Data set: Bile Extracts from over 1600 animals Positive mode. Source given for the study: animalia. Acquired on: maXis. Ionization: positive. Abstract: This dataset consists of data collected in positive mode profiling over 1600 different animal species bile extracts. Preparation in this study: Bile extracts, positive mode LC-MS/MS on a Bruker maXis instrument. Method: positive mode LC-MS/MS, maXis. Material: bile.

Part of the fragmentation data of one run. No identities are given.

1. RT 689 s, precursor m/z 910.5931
158.9635[899]
211.0928[32]
226.9514[999]
228.9693[34]
302.1950[36]
706.5356[76]
706.5717[88]
706.6327[222]
707.4970[52]
707.5740[55]
707.6281[145]
709.6156[40]
710.6202[33]
840.6693[37]

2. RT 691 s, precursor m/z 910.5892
158.9375[171]
158.9650[999]
159.9679[94]
175.0357[44]
216.9195[62]
226.9499[951]
227.9546[56]
359.2257[55]
369.9734[45]
430.8871[53]
443.2734[48]
706.5233[93]
706.6342[320]
707.5345[45]
707.5765[105]
707.6209[134]
707.6846[59]
773.4625[47]

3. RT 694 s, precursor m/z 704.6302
147.1192[66]
158.9519[160]
189.1582[49]
226.9506[575]
228.9518[57]
266.2752[133]
294.9353[55]
307.1138[71]
307.1452[58]
337.2334[65]
422.3692[60]
436.3462[64]
438.3675[102]
672.6095[142]
673.5708[72]
673.6414[48]
674.6193[72]
701.5558[47]
701.6013[92]
702.3690[54]
702.6149[893]
704.6222[999]

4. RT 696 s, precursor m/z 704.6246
124.1072[65]
145.0998[47]
158.9624[256]
159.0889[47]
163.1081[57]
226.9497[519]
227.9573[80]
265.1162[51]
306.1689[47]
307.1465[110]
335.2252[91]
336.2240[48]
337.2365[71]
422.3682[72]
436.3640[183]
438.3792[55]
672.5356[77]
672.6073[165]
674.6191[73]
702.4894[160]
702.6144[938]
704.6323[999]

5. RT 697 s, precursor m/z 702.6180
158.9595[58]
226.9491[999]
227.9528[40]
294.9350[97]
307.1494[37]
309.1465[38]
335.2238[59]
362.9095[92]
362.9336[101]
430.9163[76]
672.5919[51]
699.5464[54]
699.5807[58]
699.6293[36]
700.5854[39]
702.6161[947]

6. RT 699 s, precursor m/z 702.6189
98.0762[35]
145.1023[30]
158.9611[170]
226.9510[970]
266.2780[45]
294.9404[104]
335.2164[103]
362.9214[218]
364.9080[49]
430.9075[98]
432.9527[29]
436.3414[56]
566.3090[31]
672.6010[42]
699.4322[32]
699.5739[43]
700.5201[62]
700.5876[65]
702.6155[999]

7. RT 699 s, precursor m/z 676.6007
121.0994[48]
124.1134[53]
134.9843[97]
158.9617[88]
200.9518[52]
226.9549[63]
235.0755[48]
240.2008[50]
240.2552[77]
268.9622[75]
270.9393[58]
270.9800[169]
278.1429[94]
422.3786[48]
436.3499[101]
437.3925[49]
646.5918[176]
647.6097[139]
648.5880[88]
673.4824[54]
674.5768[80]
676.6042[999]

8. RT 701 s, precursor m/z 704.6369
158.9642[193]
226.9490[929]
230.0400[47]
266.2830[71]
333.2048[52]
334.2030[59]
335.2187[70]
336.2249[68]
362.8939[87]
362.9224[54]
436.3194[78]
436.3636[121]
438.3786[99]
639.5294[66]
672.5496[61]
672.6053[89]
673.6296[67]
674.6171[83]
675.6405[59]
702.4680[64]
702.6183[999]
704.6287[750]

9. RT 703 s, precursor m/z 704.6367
158.9656[195]
218.1840[44]
226.9476[706]
227.9377[42]
227.9633[43]
228.9562[50]
266.2861[91]
294.9385[75]
333.1975[51]
362.9124[68]
436.3516[118]
438.3811[56]
672.6069[89]
673.6038[76]
674.5754[40]
674.6358[72]
675.5433[41]
701.5842[41]
702.4254[41]
702.4963[86]
702.6145[999]
704.6334[762]

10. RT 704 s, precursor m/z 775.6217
158.9601[128]
336.2080[64]
336.2850[62]
353.2257[111]
365.2265[84]
367.1091[133]
367.1908[86]
367.2444[388]
368.2216[97]
368.2517[163]
369.1643[71]
369.2413[60]
379.2183[142]
704.5749[70]
706.5273[82]
706.6223[347]
707.6395[211]
708.5438[66]
708.5955[67]
708.6401[88]
773.6042[154]
775.6254[999]

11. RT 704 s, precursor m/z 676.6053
115.0741[66]
135.0027[61]
158.9650[61]
174.0132[60]
214.1727[56]
226.9518[99]
241.2640[92]
255.1666[65]
269.9843[63]
270.9782[77]
436.3530[258]
437.3326[66]
438.3723[107]
646.5721[135]
646.6086[77]
647.5899[102]
648.6063[148]
649.6331[55]
673.4634[69]
673.5549[70]
674.6005[66]
676.6060[999]

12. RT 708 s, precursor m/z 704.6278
158.9610[217]
162.0361[42]
201.1671[39]
226.9501[790]
227.9548[56]
266.2821[59]
294.9428[67]
335.2214[49]
362.9069[53]
436.3526[133]
438.3706[65]
439.3673[44]
441.3272[40]
466.7522[43]
672.5604[54]
672.6069[85]
673.6125[78]
674.6218[91]
675.5482[43]
702.4921[91]
702.6136[903]
704.6218[999]

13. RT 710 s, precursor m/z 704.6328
158.9630[213]
199.1502[36]
224.1340[35]
226.9102[65]
226.9481[673]
266.2784[58]
267.2916[45]
294.9378[54]
430.9143[44]
436.3385[125]
436.3637[106]
438.3836[63]
672.5428[54]
672.5970[121]
673.6049[53]
674.5972[75]
674.6290[104]
702.4467[60]
702.4966[158]
702.6113[999]
702.8588[34]
704.6230[770]

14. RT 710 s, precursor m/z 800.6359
158.9627[41]
191.0629[39]
226.9477[76]
286.0140[31]
333.1846[36]
335.1878[39]
684.4882[32]
729.5794[81]
730.5616[36]
731.5916[61]
732.4556[54]
732.5530[232]
732.6454[999]
733.6526[494]
734.5874[68]
734.6553[142]
735.6025[36]
754.6085[50]
755.6294[30]

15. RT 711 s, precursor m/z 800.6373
335.1866[35]
729.5894[35]
730.5937[40]
731.6064[36]
732.6464[999]
733.5132[36]
733.6501[434]
734.5591[33]
734.6450[147]
735.6619[39]
798.6094[33]

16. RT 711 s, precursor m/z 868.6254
158.9642[63]
191.0640[32]
202.9953[43]
226.9498[106]
333.2045[37]
729.5237[33]
731.5516[43]
732.6414[999]
733.6498[508]
734.5210[39]
734.5558[60]
734.6032[43]
734.6547[122]
735.5955[46]
735.6713[46]
801.6348[50]
803.6568[40]
866.7339[37]

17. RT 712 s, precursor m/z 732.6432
135.0066[56]
191.0269[59]
226.9440[104]
319.2255[88]
325.2216[74]
327.2324[112]
333.1745[55]
333.2036[56]
335.1766[74]
335.2154[101]
349.1888[112]
447.3380[59]
460.9331[51]
474.2978[56]
531.1774[54]
663.5640[56]
728.9473[54]
729.5782[247]
730.4326[61]
730.5426[131]
730.5916[164]
732.6459[999]

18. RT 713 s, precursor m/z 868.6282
158.9586[41]
209.0843[35]
226.9520[37]
729.5873[39]
731.5720[41]
732.4638[38]
732.6534[999]
733.6490[410]
734.6232[101]
734.6659[92]

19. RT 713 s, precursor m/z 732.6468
120.9875[43]
130.9612[43]
148.1168[46]
256.9668[53]
320.2083[83]
333.1974[59]
335.1926[163]
335.2242[285]
336.2011[99]
337.2365[53]
349.1971[56]
350.1860[56]
353.2426[72]
552.2512[45]
618.5078[48]
729.4809[91]
729.5382[179]
729.5745[253]
730.4935[50]
730.5687[209]
730.6132[168]
732.6483[999]

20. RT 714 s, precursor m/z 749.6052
226.9478[66]
270.9768[56]
331.2179[57]
349.1938[59]
351.1968[74]
352.2192[61]
352.2611[43]
353.2285[407]
354.2304[131]
365.2286[68]
367.1526[51]
367.2425[600]
368.2588[97]
378.3657[49]
464.0191[45]
595.4664[68]
612.5060[46]
709.3401[52]
710.3826[43]
746.5671[47]
747.5958[189]
749.6038[999]

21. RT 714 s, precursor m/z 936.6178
158.9201[43]
158.9617[684]
160.9699[52]
226.9512[999]
270.9694[52]
464.7881[38]
729.5847[39]
732.5107[49]
732.5671[45]
732.6421[203]
733.0109[40]
733.6601[206]
734.6104[46]
734.6761[60]
754.6266[43]
866.6624[57]
934.8742[39]

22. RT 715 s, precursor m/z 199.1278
138.0579[37]
153.0476[107]
153.0876[79]
155.0568[40]
159.0654[40]
169.0493[56]
169.0797[193]
170.0834[77]
181.1161[999]
182.0980[112]
182.1252[68]
185.1221[44]

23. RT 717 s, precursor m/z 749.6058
226.9520[32]
351.2137[43]
353.2314[165]
365.2307[41]
367.2431[999]
368.1876[33]
368.2457[206]
369.2545[32]
746.6224[45]
747.5363[45]
747.5908[97]
749.5948[957]

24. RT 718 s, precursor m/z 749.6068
351.2051[44]
353.2189[113]
367.1407[50]
367.2437[999]
368.2487[196]
746.6045[35]
747.5892[78]
749.6140[751]

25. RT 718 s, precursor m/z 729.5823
158.9610[69]
161.1304[41]
226.9505[52]
317.2052[48]
318.2146[42]
319.2275[37]
333.1721[56]
333.2069[106]
335.2180[999]
336.2253[199]
349.1925[39]
658.5186[41]
658.6143[213]
659.5658[104]
659.6201[120]
660.6197[64]
685.3810[64]
685.4418[136]
727.5242[81]
727.5610[83]
727.6083[77]
729.5800[998]

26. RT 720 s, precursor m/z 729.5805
163.1433[42]
173.1399[43]
209.1011[50]
226.9551[43]
317.2055[39]
319.2227[58]
322.2237[52]
325.2073[44]
333.2034[277]
335.1600[88]
335.2192[999]
336.2224[212]
349.1775[44]
658.6231[171]
659.6139[140]
660.6166[59]
685.3815[45]
685.4551[65]
686.4332[42]
727.5193[61]
727.5668[166]
729.5790[933]

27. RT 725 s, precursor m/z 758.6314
216.9212[287]
226.9485[303]
284.9084[61]
333.1700[79]
335.2084[111]
352.8997[48]
363.1666[52]
365.2335[147]
367.2390[295]
373.9291[65]
389.2373[61]
418.9927[48]
433.3042[57]
473.8877[47]
688.5968[95]
690.6355[999]
691.6362[364]
692.6375[137]
712.6612[62]
755.6050[77]
756.5800[81]
758.6287[53]

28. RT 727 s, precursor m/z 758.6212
158.9607[123]
184.0609[87]
216.9195[446]
218.9099[168]
226.9140[135]
226.9521[663]
294.9320[85]
317.1816[83]
317.2120[78]
333.1936[78]
335.2162[109]
336.9369[80]
352.9078[80]
365.2231[331]
367.1925[118]
367.2441[591]
433.3116[115]
688.6201[123]
690.6357[999]
691.6383[437]
756.6102[92]
758.6190[129]

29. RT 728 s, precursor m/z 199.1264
123.0353[40]
141.0472[32]
148.9808[60]
150.9813[47]
153.0499[48]
155.0306[33]
159.0581[33]
169.0424[100]
169.0791[191]
173.0398[32]
181.1149[999]
182.1141[153]
183.1094[60]

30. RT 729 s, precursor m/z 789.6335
135.0011[82]
158.9597[91]
184.0719[999]
185.0775[101]
200.9434[77]
216.9153[61]
218.9239[70]
226.9524[238]
243.9417[163]
270.9861[70]
336.9160[52]
355.9009[56]
367.2453[861]
368.2386[103]
395.2751[121]
720.5922[165]
720.6568[285]
721.5992[92]
721.6594[97]
722.6469[70]
787.6216[78]
789.6390[944]
